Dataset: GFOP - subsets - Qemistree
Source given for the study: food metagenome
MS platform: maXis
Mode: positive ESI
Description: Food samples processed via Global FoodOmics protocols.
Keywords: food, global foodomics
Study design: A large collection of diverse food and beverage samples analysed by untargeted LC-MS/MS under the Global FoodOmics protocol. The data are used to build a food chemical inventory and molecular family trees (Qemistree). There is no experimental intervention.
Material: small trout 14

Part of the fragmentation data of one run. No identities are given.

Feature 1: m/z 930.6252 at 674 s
930.622 [100]; 326.063 [16]; 762.507 [12]; 625.518 [11]; 164.009 [9]; 763.505 [8]; 927.570 [8]; 290.043 [8]; 475.287 [6]; 926.565 [5]; 719.468 [5]; 708.453 [5]; 308.050 [5]; 601.518 [4]; 621.497 [4]; 928.672 [4]; 765.495 [4]; 707.441 [4]

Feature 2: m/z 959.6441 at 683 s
959.642 [100]; 533.336 [5]; 99.079 [4]; 956.573 [4]; 707.448 [4]; 591.373 [4]; 475.287 [3]; 957.683 [3]; 823.531 [3]

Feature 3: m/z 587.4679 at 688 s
587.466 [100]; 585.451 [24]; 208.204 [11]

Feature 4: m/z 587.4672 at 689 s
587.465 [100]; 585.450 [51]; 311.261 [6]; 208.207 [5]

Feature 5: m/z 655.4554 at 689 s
587.467 [100]; 588.472 [35]; 589.472 [8]; 653.528 [4]; 311.253 [4]

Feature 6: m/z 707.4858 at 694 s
639.497 [100]; 640.502 [39]; 641.507 [11]; 705.473 [6]; 90.979 [4]; 607.404 [3]

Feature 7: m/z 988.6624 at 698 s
988.660 [100]; 986.678 [6]; 823.561 [6]; 533.331 [5]; 475.291 [5]; 881.588 [5]; 307.263 [4]; 986.184 [4]

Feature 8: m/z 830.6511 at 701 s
830.651 [100]; 184.073 [2]; 639.486 [2]; 766.485 [1]; 828.552 [1]; 668.592 [1]; 665.525 [1]; 827.546 [1]; 741.566 [1]

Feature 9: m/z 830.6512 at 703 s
830.651 [100]; 184.075 [6]; 694.579 [3]; 766.472 [3]; 665.513 [3]; 165.114 [2]; 559.510 [2]; 828.585 [2]; 827.596 [1]; 691.533 [1]; 337.278 [1]

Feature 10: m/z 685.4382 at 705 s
685.438 [100]

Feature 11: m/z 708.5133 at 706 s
607.394 [100]; 551.330 [96]; 663.456 [88]; 495.267 [70]; 608.396 [42]; 664.459 [42]; 552.333 [36]; 496.272 [24]; 439.206 [11]; 609.401 [9]; 665.463 [9]; 553.336 [6]; 497.275 [4]; 440.209 [3]

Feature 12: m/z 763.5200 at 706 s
101.071 [100]; 623.506 [27]; 624.504 [13]; 164.008 [10]; 621.488 [9]; 719.466 [5]; 102.074 [5]; 599.504 [5]; 625.512 [3]; 184.073 [3]

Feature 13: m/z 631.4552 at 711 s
563.465 [100]; 564.469 [42]; 629.517 [12]; 629.419 [8]; 565.469 [8]; 631.453 [6]

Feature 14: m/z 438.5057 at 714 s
438.505 [100]; 436.489 [10]; 85.102 [3]

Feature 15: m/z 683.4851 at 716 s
615.499 [100]; 616.501 [45]; 617.502 [7]; 90.974 [3]

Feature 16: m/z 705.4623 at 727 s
641.513 [100]; 705.467 [35]; 642.517 [24]; 551.333 [9]; 607.393 [7]; 663.456 [5]; 640.567 [5]; 690.459 [3]; 703.574 [3]

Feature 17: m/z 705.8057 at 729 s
641.513 [100]; 705.803 [42]; 642.516 [32]; 551.332 [13]; 663.454 [11]; 495.263 [9]; 640.570 [8]; 607.392 [7]; 643.508 [7]; 552.327 [4]

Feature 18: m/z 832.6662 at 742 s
832.666 [100]; 766.486 [1]; 767.583 [1]; 184.073 [1]; 667.532 [1]; 693.551 [1]; 694.558 [1]; 696.589 [1]; 767.485 [1]; 158.961 [1]

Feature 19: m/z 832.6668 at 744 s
832.667 [100]; 696.591 [1]; 766.481 [1]; 697.591 [1]; 184.077 [1]

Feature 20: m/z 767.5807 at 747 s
767.580 [100]; 696.596 [22]; 623.506 [22]; 697.601 [18]; 624.511 [13]; 511.341 [9]; 727.471 [8]; 595.475 [7]; 489.360 [6]; 512.350 [5]; 629.505 [4]; 195.096 [4]; 164.007 [4]; 698.596 [4]; 765.566 [4]; 573.484 [3]; 728.462 [3]; 625.504 [3]

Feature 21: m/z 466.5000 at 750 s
466.500 [100]; 464.519 [13]; 242.244 [6]; 242.283 [3]; 464.451 [3]

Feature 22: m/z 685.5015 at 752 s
617.515 [100]; 618.516 [44]; 619.522 [9]

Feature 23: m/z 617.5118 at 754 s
617.517 [100]; 540.012 [16]; 477.990 [9]; 615.576 [6]

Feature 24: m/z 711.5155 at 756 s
643.530 [100]; 644.531 [48]; 645.539 [12]; 90.977 [5]; 327.232 [4]

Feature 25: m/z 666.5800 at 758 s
666.583 [100]; 663.469 [3]

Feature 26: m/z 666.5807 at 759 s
666.581 [100]; 311.292 [3]; 664.547 [3]

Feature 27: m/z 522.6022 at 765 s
522.597 [100]; 520.513 [6]

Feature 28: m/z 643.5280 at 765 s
643.529 [100]; 339.286 [5]

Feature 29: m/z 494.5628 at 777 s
494.568 [100]; 492.517 [16]
